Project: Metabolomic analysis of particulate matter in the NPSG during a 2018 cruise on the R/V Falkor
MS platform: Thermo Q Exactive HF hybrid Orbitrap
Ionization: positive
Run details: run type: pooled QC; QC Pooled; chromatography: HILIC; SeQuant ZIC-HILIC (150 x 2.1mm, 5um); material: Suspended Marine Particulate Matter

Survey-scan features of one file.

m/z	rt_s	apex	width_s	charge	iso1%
185.117	372	1.4e5	437	-	-
127.112	372	6.5e4	114	-	-
93.041	372	6.5e4	34	-	-
141.054	372	5.4e4	39	-	-
244.191	372	4.6e4	16	-	-
60.065	374	5.5e4	13	-	-
240.123	376	5.8e4	10	-	-
273.170	376	4.9e4	11	-	-
84.045	376	4.8e4	8	-	-
139.087	377	6.1e4	50	-	-
339.142	377	4.3e4	10	-	-
88.040	378	4.3e4	7	-	-
176.128	380	1.8e5	21	-	-
300.181	380	5.6e4	14	-	-
143.107	380	5.2e4	20	-	-
149.117	380	4.8e4	8	-	-
157.170	381	4.4e4	6	-	-
161.133	382	4.4e4	10	-	-
135.081	383	1.2e5	441	-	-
149.060	383	4.8e4	10	-	-
127.076	383	2.9e5	83	-	-
185.081	383	1.7e5	183	-	-
225.079	383	1.6e5	18	-	-
239.128	383	1.4e5	452	-	-
201.025	383	7.8e4	13	-	-
285.030	383	5.8e4	44	-	-
96.089	383	5.8e4	24	-	-
336.238	383	5.5e4	19	-	-
321.211	383	5.4e4	7	-	-
159.117	383	5.1e4	29	-	-
396.223	383	4.6e4	7	-	-
200.128	383	4.1e4	7	-	-
155.070	384	1.8e5	457	-	-
228.123	384	1.0e5	276	-	-
173.081	384	5.7e4	42	-	-
237.112	384	4.9e4	10	-	-
222.149	384	4.7e4	14	-	-
281.175	384	4.3e4	11	-	-
172.097	385	9.7e4	155	-	-
374.254	386	4.4e4	9	-	-
186.113	387	2.7e5	38	-	-
119.069	387	4.8e4	16	-	-
205.122	387	4.7e4	5	-	-
153.102	388	5.4e4	38	-	-
144.928	390	3.0e5	4	-	-
318.900	390	2.8e5	4	-	-
161.999	390	2.4e5	4	-	-
112.051	390	2.2e5	21	-	-
137.984	390	2.0e5	4	-	-
107.086	390	2.0e5	446	-	-
101.071	390	1.9e5	6	-	-
284.927	390	1.9e5	5	-	-
162.929	390	1.6e5	6	-	-
201.112	390	1.5e5	328	-	-
244.935	390	1.4e5	5	-	-
398.873	390	1.3e5	28	-	-
80.980	390	1.2e5	6	-	-
464.845	390	1.1e5	52	-	-
89.072	390	1.0e5	178	-	-
184.097	390	7.9e4	41	-	-
187.144	390	7.7e4	158	-	-
113.071	390	6.7e4	33	-	-
530.816	390	6.1e4	18	-	-
84.056	390	5.9e4	13	-	-
322.223	390	5.5e4	24	-	-
126.041	390	5.3e4	6	-	-
188.092	390	5.2e4	36	-	-
251.985	390	5.0e4	11	-	-
198.113	391	7.1e4	40	-	-
88.040	391	4.5e4	8	-	-
144.085	392	5.3e4	8	-	-
158.081	393	2.4e5	28	-	-
399.200	393	4.9e4	9	-	-
273.170	393	4.3e4	5	-	-
127.076	394	2.4e5	114	-	-
173.117	394	5.0e4	16	-	-
90.056	394	4.9e4	36	-	-
87.056	394	4.8e4	6	-	-
191.107	394	6.3e4	71	-	-
149.117	395	4.7e4	14	-	-
285.145	397	1.4e5	21	-	-
187.097	397	1.2e5	440	-	-
337.206	397	7.1e4	80	-	-
160.133	397	6.6e4	16	-	-
106.066	397	6.1e4	110	-	-
152.082	397	5.6e4	26	-	-
383.205	397	4.9e4	4	-	-
239.089	397	4.9e4	5	-	-
221.084	397	4.8e4	9	-	-
196.021	398	1.6e5	14	-	-
215.065	398	1.5e5	19	-	-
225.207	398	9.2e4	138	-	-
133.101	398	8.7e4	111	-	-
197.115	398	8.3e4	11	-	-
127.050	398	6.9e4	60	-	-
108.081	398	6.5e4	64	-	-
253.180	398	6.4e4	86	-	-
422.239	398	5.8e4	46	-	-
218.003	398	5.7e4	9	-	-
318.155	398	5.7e4	9	-	-
147.984	398	5.6e4	46	-	-
112.087	398	4.5e4	6	-	-
181.086	399	1.5e5	437	-	-
216.123	399	7.5e4	142	-	-
143.070	399	7.4e4	168	-	-
149.060	399	5.7e4	8	-	-
167.154	399	4.8e4	10	-	-
146.154	399	4.7e4	7	-	-
318.900	399	4.7e4	7	-	-
161.133	399	4.7e4	9	-	-
171.065	400	1.3e5	183	-	-
93.041	400	5.6e4	59	-	-
200.112	400	5.6e4	12	-	-
328.086	401	1.9e5	13	-	-
256.079	401	7.5e4	12	-	-
60.065	401	6.1e4	7	-	-
319.195	401	5.4e4	14	-	-
153.054	402	3.3e5	23	-	-
156.058	402	2.2e5	16	-	-
154.050	402	5.8e4	20	-	-
156.051	402	5.6e4	12	-	-
110.035	402	5.5e4	10	-	-
101.108	402	5.0e4	6	-	-
199.018	402	4.8e4	6	-	-
221.154	402	4.6e4	8	-	-
325.088	403	2.7e5	13	-	-
135.030	403	1.3e5	16	-	-
175.112	403	6.3e4	26	-	-
154.057	404	9.8e4	18	-	-
175.036	405	1.1e5	21	-	-
214.108	405	6.1e4	44	-	-
228.160	405	5.9e4	31	-	-
200.128	405	5.0e4	7	-	-
251.985	405	5.0e4	8	-	-
193.010	406	1.2e5	21	-	-
332.170	406	7.1e4	107	-	-
144.102	406	5.4e4	11	-	-
157.170	406	4.3e4	8	-	-
240.123	406	5.4e4	26	-	-
138.028	407	6.9e4	17	-	-
310.186	407	5.9e4	58	-	-
315.143	407	5.7e4	10	-	-
368.228	407	5.4e4	43	-	-
272.186	408	7.1e4	41	-	-
218.103	408	5.4e4	15	-	-
147.081	408	4.9e4	20	-	-
87.056	408	4.6e4	29	-	-
190.108	409	1.9e5	189	-	-
168.102	409	1.5e5	51	-	-
223.133	409	1.3e5	362	-	-
95.050	409	1.2e5	404	-	-
292.139	409	8.5e4	359	-	-
179.143	409	8.0e4	95	-	-
318.155	409	7.8e4	11	-	-
404.228	409	6.8e4	7	-	-
350.899	409	6.4e4	27	-	-
329.196	409	5.9e4	9	-	-
244.118	409	5.9e4	68	-	-
336.326	409	5.7e4	5	-	-
295.153	409	5.5e4	11	-	-
119.069	409	5.4e4	26	-	-
222.149	409	5.0e4	11	-	-
136.076	410	5.3e4	12	-	-
184.097	411	5.7e4	24	-	-
113.071	411	5.4e4	13	-	-
295.190	411	4.9e4	12	-	-
168.069	413	1.9e5	13	-	-
344.207	413	6.8e4	75	-	-
140.107	413	6.2e4	41	-	-
122.071	413	5.4e4	7	-	-
167.107	414	2.3e5	454	-	-
189.123	414	1.2e5	18	-	-
206.139	414	1.1e5	20	-	-
167.054	414	1.0e5	17	-	-
122.032	414	9.5e4	13	-	-
229.107	414	7.6e4	154	-	-
177.091	414	7.2e4	160	-	-
80.980	414	5.7e4	6	-	-
101.108	414	5.5e4	10	-	-
157.134	414	4.7e4	7	-	-
85.029	415	7.2e4	27	-	-
137.060	415	6.8e4	166	-	-
278.196	415	5.3e4	16	-	-
198.149	416	6.6e4	88	-	-
118.123	416	6.2e4	16	-	-
130.050	417	6.5e4	19	-	-
264.181	417	6.0e4	40	-	-
222.149	417	4.9e4	9	-	-
194.085	417	1.1e5	162	-	-
404.228	417	5.3e4	20	-	-
257.102	417	5.1e4	5	-	-
247.167	417	4.6e4	17	-	-
144.085	419	7.3e4	17	-	-
183.113	419	5.6e4	12	-	-
251.985	419	5.0e4	7	-	-
123.085	421	8.1e4	13	-	-
184.105	421	5.4e4	20	-	-
228.135	422	1.0e5	16	-	-
294.155	422	6.8e4	129	-	-
203.092	422	6.0e4	78	-	-
142.086	422	5.3e4	35	-	-
173.117	422	5.0e4	10	-	-
96.089	422	4.7e4	14	-	-
175.112	424	5.8e4	62	-	-
191.074	425	1.5e5	16	-	-
158.154	425	1.4e5	109	-	-
122.072	425	6.0e4	104	-	-
139.087	425	5.0e4	17	-	-
80.132	426	2.6e5	17	-	-
147.984	426	5.7e4	27	-	-
169.069	426	4.6e4	7	-	-
144.063	427	5.0e4	12	-	-
153.102	427	4.6e4	14	-	-
172.133	427	4.3e4	5	-	-
367.094	428	2.4e5	65	-	-
198.124	428	1.9e5	16	-	-
357.099	428	1.4e5	230	-	-
140.082	428	7.4e4	105	-	-
125.130	428	5.4e4	9	-	-
368.228	428	4.6e4	11	-	-
295.152	429	5.1e4	8	-	-
318.155	429	5.1e4	26	-	-
264.144	431	1.5e5	295	-	-
186.160	431	7.5e4	95	-	-
121.966	431	5.4e4	28	-	-
117.103	431	4.7e4	15	-	-
422.275	432	5.5e4	19	-	-
251.164	432	5.4e4	65	-	-
199.042	432	5.1e4	14	-	-
85.065	433	7.0e4	148	-	-
376.197	433	5.2e4	51	-	-
158.027	433	4.9e4	31	-	-
96.958	434	1.7e5	11	-	-
126.066	434	1.6e5	149	-	-
219.989	434	1.3e5	19	-	-
80.980	434	1.0e5	10	-	-
128.071	434	9.2e4	160	-	-
221.024	434	8.8e4	7	-	-
180.045	434	8.5e4	85	-	-
101.071	434	8.5e4	13	-	-
325.163	434	7.1e4	71	-	-
197.009	434	6.6e4	22	-	-
151.035	434	5.5e4	42	-	-
237.112	434	5.4e4	18	-	-
157.170	434	5.3e4	10	-	-
101.080	434	5.0e4	24	-	-
140.004	434	4.4e4	7	-	-
213.112	435	1.3e5	108	-	-
335.190	435	5.8e4	25	-	-
295.190	435	5.6e4	30	-	-
281.138	435	5.1e4	10	-	-
226.144	435	5.0e4	23	-	-
183.113	435	4.8e4	59	-	-
220.154	435	4.4e4	20	-	-
331.175	436	5.0e4	28	-	-
223.097	436	4.9e4	14	-	-
198.113	436	4.8e4	18	-	-
211.080	437	2.2e5	8	-	-
108.081	437	5.9e4	78	-	-
295.152	437	5.8e4	8	-	-
385.184	437	5.7e4	13	-	-
153.102	437	4.9e4	5	-	-
134.081	437	4.6e4	11	-	-
178.108	438	2.4e5	16	-	-
189.098	438	8.7e4	11	-	-
250.858	438	8.4e4	34	-	-
239.089	438	6.5e4	22	-	-
228.160	438	5.9e4	60	-	-
248.860	439	7.7e4	32	-	-
172.072	439	7.3e4	11	-	-
422.239	439	5.9e4	35	-	-
84.045	440	6.8e4	18	-	-
184.097	440	5.0e4	5	-	-
273.170	440	4.4e4	10	-	-
223.064	442	1.0e5	16	-	-
259.118	442	5.6e4	65	-	-
181.127	443	2.2e5	26	-	-
172.116	443	7.5e4	141	-	-
448.255	443	4.5e4	5	-	-
194.118	444	2.4e5	181	-	-
196.097	444	9.4e4	402	-	-
184.105	444	6.0e4	7	-	-
192.102	444	5.0e4	14	-	-
300.181	444	4.7e4	6	-	-
310.186	444	4.6e4	12	-	-
142.123	444	4.1e4	7	-	-
158.118	445	3.1e5	20	-	-
366.051	445	7.4e4	16	-	-
96.089	445	5.2e4	36	-	-
221.117	445	5.0e4	14	-	-
243.159	445	4.6e4	7	-	-
119.069	446	5.1e4	49	-	-
207.069	447	1.4e5	17	-	-
76.103	447	7.1e4	11	-	-
432.259	447	4.9e4	9	-	-
192.123	447	4.2e4	5	-	-
373.095	448	8.9e4	18	-	-
404.228	448	5.0e4	11	-	-
228.131	448	4.6e4	8	-	-
149.117	449	5.3e4	37	-	-
165.924	450	8.4e4	21	-	-
349.744	450	5.3e4	20	-	-
453.650	450	4.5e4	15	-	-
344.207	450	4.2e4	11	-	-
88.040	450	3.9e4	6	-	-
77.110	451	2.9e5	16	-	-
257.102	451	5.4e4	32	-	-
101.108	451	4.6e4	22	-	-
122.547	451	4.5e4	9	-	-
188.092	451	4.5e4	8	-	-
278.196	451	4.2e4	9	-	-
176.128	452	2.8e5	17	-	-
167.922	452	9.0e4	32	-	-
182.888	452	6.6e4	34	-	-
164.101	452	4.9e4	12	-	-
422.275	452	4.4e4	5	-	-
202.967	452	1.5e5	28	-	-
185.920	452	1.2e5	32	-	-
283.907	452	9.3e4	27	-	-
220.118	452	9.2e4	125	-	-
154.072	452	7.6e4	14	-	-
145.050	452	6.6e4	20	-	-
173.081	452	6.6e4	96	-	-
232.118	452	5.9e4	52	-	-
223.097	452	5.8e4	40	-	-
191.107	452	5.2e4	54	-	-
241.960	452	5.2e4	23	-	-
281.909	452	5.1e4	12	-	-
299.185	452	4.9e4	9	-	-
218.103	452	4.7e4	28	-	-
149.060	452	4.4e4	23	-	-
284.149	452	4.3e4	12	-	-
226.983	453	1.1e5	31	-	-
288.862	453	1.1e5	31	-	-
225.079	453	9.8e4	16	-	-
242.880	453	4.1e4	6	-	-
226.946	455	1.4e5	32	-	-
285.905	455	7.0e4	18	-	-
167.154	455	4.2e4	14	-	-
292.212	455	4.1e4	14	-	-
204.965	456	1.6e5	33	-	-
183.922	456	1.2e5	32	-	-
224.949	456	1.1e5	34	-	-
184.886	456	7.4e4	34	-	-
351.742	456	5.4e4	16	-	-
244.944	456	5.3e4	19	-	-
188.952	456	5.2e4	26	-	-
243.958	456	5.2e4	14	-	-
184.133	456	4.7e4	12	-	-
246.097	457	1.5e5	22	-	-
187.108	457	6.8e4	18	-	-
290.860	457	6.1e4	21	-	-
318.155	457	5.0e4	10	-	-
139.087	457	4.8e4	16	-	-
184.105	457	4.8e4	9	-	-
198.089	458	1.0e5	14	-	-
187.955	458	4.8e4	12	-	-
101.080	458	4.4e4	6	-	-
136.076	459	8.3e4	37	-	-
198.113	461	4.5e4	7	-	-
101.026	462	7.2e4	73	-	-
146.081	463	1.9e5	76	-	-
177.058	463	9.7e4	16	-	-
152.074	463	9.4e4	16	-	-
185.154	463	5.7e4	43	-	-
410.239	463	5.6e4	28	-	-
159.117	463	5.1e4	13	-	-
152.082	463	4.7e4	38	-	-
157.097	463	3.9e4	5	-	-
207.138	463	5.6e4	70	-	-
183.029	464	1.5e5	63	-	-
124.038	464	8.0e4	82	-	-
199.042	464	7.8e4	45	-	-
142.086	464	5.1e4	25	-	-
344.207	464	4.2e4	16	-	-
225.021	465	1.1e5	65	-	-
190.144	465	8.5e4	18	-	-
192.102	465	5.7e4	50	-	-
88.040	465	5.2e4	18	-	-
122.970	465	4.7e4	16	-	-
165.063	465	4.4e4	10	-	-
313.127	465	4.1e4	6	-	-
102.022	466	8.6e4	103	-	-
112.040	466	5.8e4	50	-	-
272.186	466	4.7e4	42	-	-
392.265	466	4.2e4	7	-	-
172.181	466	4.1e4	9	-	-
147.081	466	3.7e4	9	-	-
140.004	467	6.4e4	37	-	-
118.035	467	5.6e4	27	-	-
173.117	467	5.6e4	24	-	-
341.104	467	5.3e4	18	-	-
80.980	467	5.2e4	23	-	-
101.108	467	4.7e4	18	-	-
142.123	467	4.5e4	21	-	-
357.098	467	4.4e4	15	-	-
84.012	468	1.3e5	100	-	-
134.081	468	1.0e5	51	-	-
313.000	468	7.9e4	68	-	-
343.174	468	5.4e4	25	-	-
